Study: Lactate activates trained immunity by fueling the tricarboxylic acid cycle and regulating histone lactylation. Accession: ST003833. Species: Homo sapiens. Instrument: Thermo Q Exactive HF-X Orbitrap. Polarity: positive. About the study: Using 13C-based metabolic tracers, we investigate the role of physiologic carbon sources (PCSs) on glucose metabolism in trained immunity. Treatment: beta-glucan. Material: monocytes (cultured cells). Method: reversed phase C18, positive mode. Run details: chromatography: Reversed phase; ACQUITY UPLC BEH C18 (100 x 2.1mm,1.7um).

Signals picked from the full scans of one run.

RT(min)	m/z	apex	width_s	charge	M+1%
3.82	352.150	3.0e4	3	-	-
3.82	183.102	2.6e4	16	-	-
3.82	342.705	2.0e4	3	-	-
3.82	268.165	1.6e4	3	-	-
3.83	292.048	2.2e4	5	-	-
3.83	260.186	1.7e4	4	-	-
3.84	241.118	1.6e5	4	1	12
3.84	245.059	5.3e4	5	-	-
3.84	306.145	2.9e4	3	-	-
3.84	340.690	2.7e4	3	-	-
3.84	314.091	1.8e4	3	-	-
3.85	395.959	3.6e4	6	-	-
3.85	260.059	2.8e4	4	-	-
3.86	180.066	1.8e5	2	1	11
3.86	186.076	6.2e4	4	-	-
3.86	184.618	5.1e4	4	2	21
3.86	395.708	4.8e4	4	2	34
3.86	167.082	3.8e4	9	-	-
3.86	229.658	3.3e4	4	-	-
3.86	234.134	3.2e4	4	-	-
3.86	281.099	3.0e4	4	-	-
3.86	345.213	1.9e4	4	-	-
3.86	265.155	1.0e5	4	1	16
3.86	334.139	7.5e4	4	1	22
3.86	153.996	6.3e4	4	-	-
3.86	180.136	4.2e4	3	-	-
3.86	288.970	3.2e4	3	-	-
3.86	271.931	2.1e4	2	-	-
3.86	302.658	1.9e4	2	-	-
3.86	274.954	1.8e4	3	-	-
3.86	338.090	1.7e4	3	-	-
3.88	211.108	1.8e5	4	1	10
3.88	193.988	8.0e4	4	-	-
3.88	186.022	6.7e4	4	-	-
3.88	256.100	5.5e4	4	-	-
3.88	202.048	2.9e4	4	-	-
3.88	325.169	2.6e4	7	-	-
3.88	281.113	2.2e4	3	-	-
3.88	267.637	1.8e4	4	-	-
3.88	316.129	1.6e4	2	-	-
3.89	236.128	1.8e5	4	1	14
3.89	222.080	1.3e5	4	-	-
3.89	230.102	1.2e5	4	-	-
3.89	254.102	1.0e5	4	-	-
3.89	344.181	5.2e4	4	-	-
3.89	217.097	4.9e4	4	-	-
3.89	268.657	2.9e4	4	-	-
3.89	174.076	2.8e4	5	-	-
3.89	208.061	2.3e4	4	-	-
3.89	208.097	1.9e4	5	-	-
3.89	176.074	1.9e4	3	-	-
3.91	346.666	8.3e4	4	2	33
3.91	314.181	4.4e4	4	-	-
3.91	302.150	3.7e4	4	-	-
3.91	291.145	3.5e4	4	-	-
3.91	297.154	3.2e4	5	-	-
3.91	341.679	1.9e4	4	2	46
3.91	261.127	1.7e4	4	-	-
3.91	370.190	1.6e4	4	-	-
3.93	283.175	2.0e5	6	1	13
3.93	300.201	1.5e5	5	1	12
3.93	329.149	7.0e4	4	1	22
3.93	302.162	6.4e4	4	2	33
3.93	320.124	5.9e4	4	-	-
3.93	317.170	4.0e4	6	-	-
3.93	328.233	3.7e4	5	-	-
3.93	338.670	3.5e4	4	-	-
3.93	305.157	3.0e4	5	-	-
3.93	318.161	2.4e4	4	-	-
3.93	301.171	2.3e4	8	2	43
3.93	285.144	2.1e4	6	-	-
3.93	293.157	1.9e4	2	-	-
3.93	327.682	1.7e4	3	-	-
3.94	387.235	1.2e5	4	2	32
3.94	172.097	8.6e4	7	-	-
3.94	363.212	5.4e4	5	-	-
3.94	258.492	4.2e4	3	3	44
3.94	391.161	3.3e4	3	-	-
3.94	293.116	3.1e4	10	-	-
3.94	153.102	2.3e4	6	-	-
3.95	251.665	3.5e4	4	-	-
3.95	326.207	1.9e4	5	-	-
3.95	306.518	1.3e5	4	3	43
3.95	359.210	7.0e4	4	2	32
3.95	170.081	5.3e4	8	-	-
3.95	354.112	2.9e4	3	-	-
3.95	239.103	1.9e4	4	-	-
3.96	231.970	3.6e4	176	-	-
3.96	212.092	3.2e4	4	-	-
3.96	345.705	2.1e4	4	-	-
3.96	345.184	2.0e4	4	-	-
3.96	261.650	1.9e4	4	-	-
3.97	396.176	3.7e4	4	-	-
3.98	295.165	9.0e4	4	1	16
3.98	252.123	5.3e4	3	1	13
3.98	268.129	2.0e4	4	-	-
3.99	359.200	2.8e4	4	-	-
3.99	220.064	2.3e4	4	-	-
3.99	179.992	2.3e4	152	-	-
4.00	265.118	1.1e5	3	1	13
4.00	398.713	4.7e4	3	2	40
4.00	398.964	4.4e4	4	-	-
4.00	157.086	1.9e4	8	-	-
4.01	358.197	4.8e4	4	-	-
4.01	262.201	3.9e4	4	-	-
4.01	229.028	3.0e4	3	-	-
4.01	363.625	1.6e4	4	-	-
4.02	295.129	1.1e5	4	1	15
4.02	197.129	3.5e4	5	-	-
4.02	392.181	3.2e4	4	-	-
4.02	315.202	3.1e4	4	3	47
4.02	312.191	2.2e4	8	-	-
4.02	385.705	2.0e4	4	-	-
4.03	184.061	4.7e4	6	-	-
4.03	304.212	2.0e4	4	-	-
4.03	338.176	2.0e4	4	-	-
4.04	314.171	3.7e4	4	-	-
4.04	155.118	3.4e4	4	-	-
4.04	288.173	2.0e4	3	-	-
4.04	248.059	1.8e4	4	-	-
4.04	337.215	1.6e4	3	-	-
4.05	211.108	1.8e5	6	1	12
4.05	280.085	8.2e4	5	1	12
4.05	258.170	2.6e4	5	-	-
4.05	234.134	2.2e4	4	-	-
4.05	251.048	2.1e4	3	-	-
4.05	169.047	1.9e4	3	-	-
4.06	333.144	1.6e5	5	1	18
4.06	378.166	4.9e4	4	1	17
4.06	231.113	2.1e4	4	-	-
4.07	295.181	3.1e5	4	2	28
4.07	263.142	4.6e4	3	-	-
4.07	195.088	3.4e4	5	-	-
4.07	289.121	2.9e4	6	-	-
4.07	169.086	2.4e4	33	-	-
4.08	336.530	2.5e4	4	-	-
4.08	366.200	2.0e4	4	-	-
4.08	342.171	1.6e4	6	-	-
4.10	362.151	1.7e5	7	1	18
4.10	192.105	1.2e5	3	1	12
4.10	366.188	3.5e4	4	-	-
4.10	370.224	3.4e4	6	3	55
4.10	211.058	3.0e4	4	-	-
4.10	310.178	2.2e4	3	-	-
4.10	269.149	1.7e4	4	-	-
4.11	308.687	2.1e5	4	2	26
4.11	175.079	1.6e5	4	1	10
4.11	363.217	3.6e4	4	3	39
4.11	323.048	2.9e4	4	-	-
4.11	260.092	2.7e4	4	-	-
4.11	280.663	1.8e4	5	-	-
4.13	366.131	3.7e4	6	-	-
4.13	174.055	3.1e4	3	-	-
4.13	397.197	2.6e4	4	1	23
4.14	316.223	2.1e4	4	-	-
4.15	310.194	2.4e4	4	-	-
4.15	373.281	3.0e4	4	-	-
4.16	252.123	8.1e4	4	1	10
4.16	216.159	2.5e4	4	-	-
4.18	304.165	1.8e5	4	1	16
4.18	290.196	9.2e4	4	1	15
4.18	220.064	3.2e4	3	-	-
4.18	389.708	2.6e4	4	2	40
4.18	206.048	1.8e4	7	-	-
4.19	333.148	2.7e4	4	-	-
4.19	383.229	2.6e4	5	-	-
4.19	377.228	1.7e4	6	-	-
4.20	358.207	6.8e4	3	1	16
4.20	231.153	4.5e4	3	-	-
4.20	372.186	2.8e4	3	-	-
4.20	341.180	2.7e4	3	-	-
4.20	244.663	2.1e4	4	-	-
4.20	359.228	1.8e4	5	-	-
4.20	273.168	1.8e4	10	-	-
4.21	344.228	2.6e5	5	1	15
4.21	327.201	1.5e5	5	1	16
4.21	372.259	3.2e4	3	-	-
4.21	349.183	2.6e4	4	-	-
4.21	251.114	2.4e4	4	-	-
4.22	235.180	2.3e5	4	1	16
4.22	228.134	1.3e5	4	1	10
4.22	259.165	7.2e4	4	1	14
4.22	331.186	1.9e4	7	-	-
4.23	294.920	8.1e4	203	-	-
4.23	285.160	4.1e4	5	-	-
4.23	334.139	3.1e4	4	-	-
4.23	320.160	2.8e4	4	-	-
4.23	184.061	2.2e4	4	-	-
4.23	310.132	2.0e4	2	-	-
4.24	216.063	9.0e4	4	-	-
4.24	176.071	2.4e4	6	-	-
4.24	153.091	2.2e4	67	-	-
4.24	297.029	2.0e4	3	-	-
4.24	278.642	1.9e4	3	-	-
4.24	394.718	1.8e4	3	-	-
4.24	294.006	1.7e4	3	-	-
4.25	258.170	3.2e4	4	-	-
4.25	360.213	3.2e4	4	-	-
4.25	225.123	2.4e4	5	-	-
4.25	229.670	1.9e4	4	-	-
4.25	190.090	1.8e4	8	-	-
4.26	303.671	2.1e4	3	-	-
4.26	245.095	1.8e4	3	-	-
4.26	329.218	1.6e4	4	-	-
4.27	250.013	2.3e4	3	-	-
4.27	155.070	1.7e4	91	-	-
4.28	190.108	1.5e5	3	1	10
4.28	300.642	3.0e4	4	-	-
4.28	320.195	2.8e4	4	-	-
4.28	217.107	2.8e4	3	-	-
4.28	211.144	1.6e4	5	-	-
4.29	329.149	3.9e4	4	-	-
4.29	202.053	2.3e4	4	-	-
4.29	381.223	1.7e4	3	-	-
4.30	296.116	7.8e4	4	1	13
4.30	263.139	3.8e4	26	1	20
4.30	318.202	2.2e4	3	-	-
4.31	302.196	1.1e5	4	-	-
4.31	328.223	7.7e4	4	1	15
4.31	332.218	3.4e4	3	-	-
4.31	315.700	1.6e4	4	-	-
4.32	395.732	1.6e4	4	-	-
4.33	202.144	7.7e4	4	1	10
4.33	387.721	7.2e4	3	2	41
4.33	222.149	4.0e4	10	-	-
4.33	288.192	3.9e4	4	-	-
4.33	344.870	2.1e4	3	-	-
4.33	330.008	5.0e4	3	-	-
4.33	328.011	4.8e4	3	-	-
4.33	332.967	2.7e4	3	-	-
4.33	334.964	2.6e4	3	-	-
4.33	391.227	1.9e4	3	-	-
4.34	170.081	1.5e5	4	1	10
4.34	297.168	2.4e4	3	-	-
4.35	302.207	6.4e4	4	1	17
4.35	378.166	2.8e4	7	-	-
4.35	301.097	2.4e4	4	-	-
4.35	181.086	1.7e4	56	-	-
4.35	335.530	1.7e4	3	3	56
4.37	392.873	1.0e5	4	3	63
4.37	258.116	6.8e4	5	1	16
4.37	368.147	4.5e4	4	1	20
4.37	306.653	3.2e4	4	2	27
4.38	214.155	1.2e5	6	1	10
4.38	171.149	1.2e5	7	1	9
4.38	268.163	4.3e4	5	-	-
4.38	219.116	2.3e4	3	-	-
4.38	310.132	2.1e4	3	-	-
4.39	290.196	1.1e5	4	1	16
4.39	330.700	4.9e4	4	2	30
4.39	153.055	4.8e4	6	-	-
4.39	245.150	2.8e4	4	-	-
4.39	284.613	1.9e4	6	-	-
4.41	302.196	1.6e5	4	1	17
4.41	225.123	1.2e5	4	-	-
4.41	348.943	6.8e4	4	-	-
4.41	346.946	6.8e4	4	-	-
4.41	228.087	2.4e4	4	-	-
4.41	393.155	1.7e4	4	-	-
4.41	353.190	1.7e4	3	-	-
4.42	341.990	3.1e5	4	1	8
4.42	275.106	1.7e5	5	1	11
4.42	258.170	1.6e5	4	-	-
4.42	345.985	8.8e4	4	-	-
4.42	382.202	8.3e4	4	2	36
4.42	382.453	6.9e4	4	-	-
4.42	159.029	5.7e4	4	-	-
4.42	377.227	3.7e4	6	-	-
4.42	395.239	3.6e4	4	3	61
4.42	279.192	2.7e4	3	-	-
4.42	194.066	2.5e4	4	-	-
4.42	297.088	2.3e4	4	-	-
4.42	165.091	1.9e4	74	-	-
4.44	262.118	1.2e5	3	1	14
4.44	282.145	2.5e4	3	-	-
4.44	292.085	1.8e4	4	-	-
4.46	328.223	1.0e5	6	1	18
4.46	288.191	4.6e4	3	-	-
4.46	285.098	3.9e4	5	-	-
4.46	226.060	3.9e4	3	-	-
4.46	315.108	3.6e4	5	-	-
4.46	196.003	3.0e4	161	-	-
4.46	233.092	3.0e4	3	-	-
4.46	312.126	2.5e4	4	-	-
4.46	243.087	2.4e4	3	-	-
4.46	159.969	2.3e4	36	-	-
4.46	217.055	2.2e4	3	-	-
4.47	388.254	3.0e5	4	1	19
4.47	371.227	1.3e5	4	1	16
4.47	238.099	3.8e4	3	-	-
4.47	197.081	3.2e4	5	-	-
4.47	347.123	2.7e4	4	-	-
4.47	302.150	2.3e4	14	-	-
4.47	179.070	1.9e4	5	-	-
4.47	394.868	1.7e4	4	3	85
4.47	190.090	1.7e4	3	-	-
4.48	237.650	6.9e4	3	2	16
4.48	192.066	4.1e4	4	-	-
4.48	261.144	1.6e4	3	-	-
4.49	298.180	5.6e4	4	3	49
4.49	188.074	3.3e4	4	-	-
4.49	297.126	2.4e4	4	-	-
4.50	278.102	5.5e4	4	-	-
4.50	260.185	4.9e4	5	-	-
4.50	380.234	4.3e4	4	2	40
4.50	378.236	2.6e4	4	2	44
4.50	232.097	2.3e4	3	-	-
4.50	167.118	1.6e4	6	-	-
4.52	254.642	4.4e4	3	2	25
4.52	388.908	4.3e4	4	3	59
4.52	251.653	3.0e4	3	-	-
4.52	152.143	2.8e4	3	-	-
4.52	229.100	2.6e4	3	-	-
4.52	340.259	2.4e4	4	-	-
4.53	375.130	7.1e4	5	1	18
4.53	209.117	2.3e4	29	-	-
4.53	198.076	1.9e4	5	-	-
4.54	183.065	1.4e5	3	1	11
4.54	358.208	1.0e5	4	2	35
4.54	165.055	9.2e4	3	1	11
4.54	243.134	5.3e4	4	-	-
4.54	201.160	5.2e4	3	-	-
4.54	211.090	2.8e4	3	-	-
4.54	184.133	2.0e4	5	-	-
4.54	205.047	1.9e4	3	-	-
4.56	346.197	1.1e5	4	1	18
4.56	279.170	7.1e4	4	1	14
4.57	302.207	1.1e5	4	1	16
4.57	225.123	6.4e4	4	-	-
4.57	219.113	3.9e4	4	-	-
4.57	318.181	3.7e4	4	-	-
4.57	345.202	2.0e4	4	-	-
4.58	359.228	6.2e4	4	1	18
4.58	366.203	2.0e4	7	-	-
4.58	298.132	2.0e4	5	-	-
4.59	342.718	2.3e5	4	2	36
4.59	224.095	1.7e4	4	-	-
4.60	267.145	1.9e4	13	-	-
4.60	379.197	1.7e4	3	-	-
4.60	330.199	1.6e4	4	3	64
4.61	328.186	2.2e4	3	-	-
4.61	252.126	3.8e4	3	-	-
4.62	240.181	4.0e4	4	-	-
4.63	372.568	3.6e4	6	3	49
4.63	183.102	3.4e4	52	-	-
4.64	347.123	4.2e4	4	1	20
4.64	179.070	2.3e4	6	-	-
4.64	360.213	2.1e4	4	-	-
4.64	271.165	1.9e4	3	-	-
4.64	245.150	5.5e4	4	-	-
4.64	215.092	4.5e4	4	-	-
4.64	197.081	3.1e4	3	-	-
4.64	322.176	2.5e4	3	-	-
4.64	237.073	2.5e4	4	-	-
4.64	232.118	2.2e4	4	-	-
4.64	229.107	1.7e4	4	-	-
4.64	261.650	1.7e4	3	-	-
4.64	267.131	1.6e4	3	-	-
4.65	392.147	1.7e4	4	-	-
4.66	236.168	7.2e4	25	-	-
4.66	336.191	4.2e4	4	-	-
4.66	272.185	2.0e4	4	-	-
4.67	332.218	3.2e4	3	-	-
4.67	166.050	3.1e4	3	-	-
4.67	274.176	1.6e4	3	-	-
4.69	279.170	3.2e5	4	1	18
4.69	346.222	6.0e4	4	-	-
4.69	225.123	5.0e4	4	-	-
4.69	257.149	2.2e4	4	-	-
4.69	330.238	1.9e4	3	-	-
4.69	381.195	1.6e4	3	-	-
4.69	302.123	2.3e4	4	-	-
4.69	210.076	2.0e4	4	-	-
4.69	239.103	1.7e4	4	-	-
4.70	228.087	2.7e5	3	1	10
4.70	196.097	2.4e4	8	-	-
4.70	264.196	2.0e4	4	-	-
4.70	297.145	1.9e4	5	-	-
4.70	192.066	1.8e4	5	-	-
4.71	195.113	3.2e5	4	1	12
4.71	389.696	5.1e4	5	2	32
4.71	389.947	4.9e4	4	-	-
4.71	373.244	2.5e4	4	-	-
4.71	358.713	2.5e4	3	-	-
4.71	394.197	2.1e4	3	-	-
4.71	271.227	1.9e4	300	-	-
4.73	160.133	1.9e5	4	1	9
4.73	336.718	2.7e4	3	-	-
4.75	204.069	6.7e4	7	-	-
4.75	197.129	2.2e4	6	-	-
4.76	234.079	4.3e4	4	-	-
4.77	318.181	3.0e4	3	-	-
4.77	163.075	2.5e4	108	-	-
4.77	314.175	2.3e4	5	-	-
4.77	181.086	2.1e4	9	-	-
4.77	199.097	2.1e4	8	-	-
4.78	225.123	6.8e4	4	-	-
4.78	359.228	2.4e4	4	-	-
4.78	204.136	2.0e4	3	-	-
4.78	239.089	1.7e4	5	-	-
